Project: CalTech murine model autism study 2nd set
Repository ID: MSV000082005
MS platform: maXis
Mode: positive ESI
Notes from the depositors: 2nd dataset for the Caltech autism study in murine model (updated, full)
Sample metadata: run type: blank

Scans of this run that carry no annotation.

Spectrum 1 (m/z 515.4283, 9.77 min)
[MZ=242.148|INT=19,MZ=251.152|INT=16,MZ=359.284|INT=24,MZ=359.779|INT=13,MZ=360.278|INT=11,MZ=368.288|INT=100,MZ=368.784|INT=17,MZ=369.291|INT=27,MZ=369.790|INT=12,MZ=371.287|INT=12,MZ=463.395|INT=9,MZ=493.416|INT=8,MZ=513.377|INT=14,MZ=515.428|INT=58]

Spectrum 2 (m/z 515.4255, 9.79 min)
[MZ=196.923|INT=10,MZ=212.144|INT=12,MZ=221.151|INT=15,MZ=222.009|INT=13,MZ=359.277|INT=44,MZ=359.781|INT=37,MZ=360.292|INT=12,MZ=368.289|INT=96,MZ=368.793|INT=43,MZ=369.285|INT=19,MZ=370.286|INT=15,MZ=423.164|INT=13,MZ=513.385|INT=28,MZ=515.428|INT=100]

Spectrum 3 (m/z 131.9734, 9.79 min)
[MZ=85.047|INT=45,MZ=86.094|INT=100,MZ=88.005|INT=61,MZ=98.015|INT=94,MZ=108.952|INT=31,MZ=110.978|INT=51,MZ=111.018|INT=41,MZ=112.016|INT=75,MZ=115.965|INT=75,MZ=118.960|INT=27,MZ=120.032|INT=98,MZ=121.027|INT=92,MZ=121.965|INT=35,MZ=122.081|INT=31]

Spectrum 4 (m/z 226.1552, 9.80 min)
[MZ=90.976|INT=10,MZ=111.121|INT=11,MZ=117.976|INT=10,MZ=118.966|INT=10,MZ=133.097|INT=11,MZ=179.980|INT=15,MZ=182.967|INT=9,MZ=184.982|INT=16,MZ=203.142|INT=26,MZ=204.146|INT=9,MZ=212.144|INT=70,MZ=212.221|INT=11,MZ=221.150|INT=100,MZ=222.144|INT=19]

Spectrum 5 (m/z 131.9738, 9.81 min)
[MZ=86.095|INT=26,MZ=87.101|INT=25,MZ=88.003|INT=33,MZ=94.942|INT=20,MZ=97.010|INT=38,MZ=107.008|INT=41,MZ=108.910|INT=17,MZ=111.018|INT=100,MZ=113.962|INT=23,MZ=117.961|INT=34,MZ=118.020|INT=25,MZ=122.961|INT=20,MZ=131.972|INT=21]

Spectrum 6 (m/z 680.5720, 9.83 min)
[MZ=242.150|INT=7,MZ=350.275|INT=8,MZ=353.284|INT=100,MZ=354.290|INT=9,MZ=359.280|INT=14,MZ=359.785|INT=4,MZ=368.291|INT=26,MZ=368.789|INT=9,MZ=369.289|INT=5,MZ=370.285|INT=4,MZ=515.429|INT=28,MZ=515.923|INT=21,MZ=516.424|INT=10,MZ=597.951|INT=6]

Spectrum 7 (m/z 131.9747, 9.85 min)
[MZ=86.097|INT=96,MZ=97.029|INT=28,MZ=101.012|INT=27,MZ=104.011|INT=26,MZ=106.015|INT=100,MZ=107.012|INT=32,MZ=109.018|INT=50,MZ=112.019|INT=32,MZ=113.016|INT=22,MZ=115.960|INT=34,MZ=119.008|INT=21,MZ=119.022|INT=34,MZ=120.010|INT=24,MZ=120.030|INT=62]

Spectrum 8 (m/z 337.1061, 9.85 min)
[MZ=100.121|INT=11,MZ=125.021|INT=9,MZ=141.172|INT=8,MZ=151.095|INT=17,MZ=155.023|INT=14,MZ=160.109|INT=10,MZ=200.880|INT=10,MZ=314.171|INT=8,MZ=315.794|INT=10,MZ=319.282|INT=10,MZ=330.346|INT=8,MZ=331.206|INT=10,MZ=335.258|INT=16,MZ=337.103|INT=100]

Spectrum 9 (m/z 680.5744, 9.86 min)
[MZ=233.141|INT=4,MZ=350.276|INT=7,MZ=353.285|INT=100,MZ=354.289|INT=22,MZ=359.288|INT=14,MZ=359.785|INT=9,MZ=360.283|INT=7,MZ=368.286|INT=21,MZ=368.791|INT=14,MZ=369.289|INT=7,MZ=515.422|INT=27,MZ=515.925|INT=18,MZ=516.433|INT=10,MZ=516.919|INT=5]

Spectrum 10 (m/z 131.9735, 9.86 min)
[MZ=83.983|INT=38,MZ=86.097|INT=86,MZ=88.006|INT=32,MZ=89.001|INT=42,MZ=100.946|INT=28,MZ=106.015|INT=45,MZ=109.020|INT=36,MZ=111.019|INT=71,MZ=113.962|INT=24,MZ=115.981|INT=26,MZ=120.023|INT=100,MZ=121.027|INT=41]

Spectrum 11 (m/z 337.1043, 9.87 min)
[MZ=151.071|INT=9,MZ=151.097|INT=22,MZ=193.053|INT=11,MZ=244.881|INT=10,MZ=249.072|INT=15,MZ=254.998|INT=10,MZ=271.948|INT=10,MZ=275.035|INT=11,MZ=309.743|INT=14,MZ=313.005|INT=12,MZ=319.287|INT=17,MZ=335.218|INT=24,MZ=335.293|INT=12,MZ=337.103|INT=100]

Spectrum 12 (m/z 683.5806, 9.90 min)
[MZ=221.152|INT=5,MZ=353.286|INT=100,MZ=354.289|INT=24,MZ=355.282|INT=4,MZ=359.281|INT=15,MZ=359.780|INT=6,MZ=368.291|INT=13,MZ=368.785|INT=14,MZ=369.285|INT=4,MZ=515.426|INT=23,MZ=515.927|INT=15,MZ=516.421|INT=10,MZ=597.956|INT=3,MZ=599.942|INT=3]
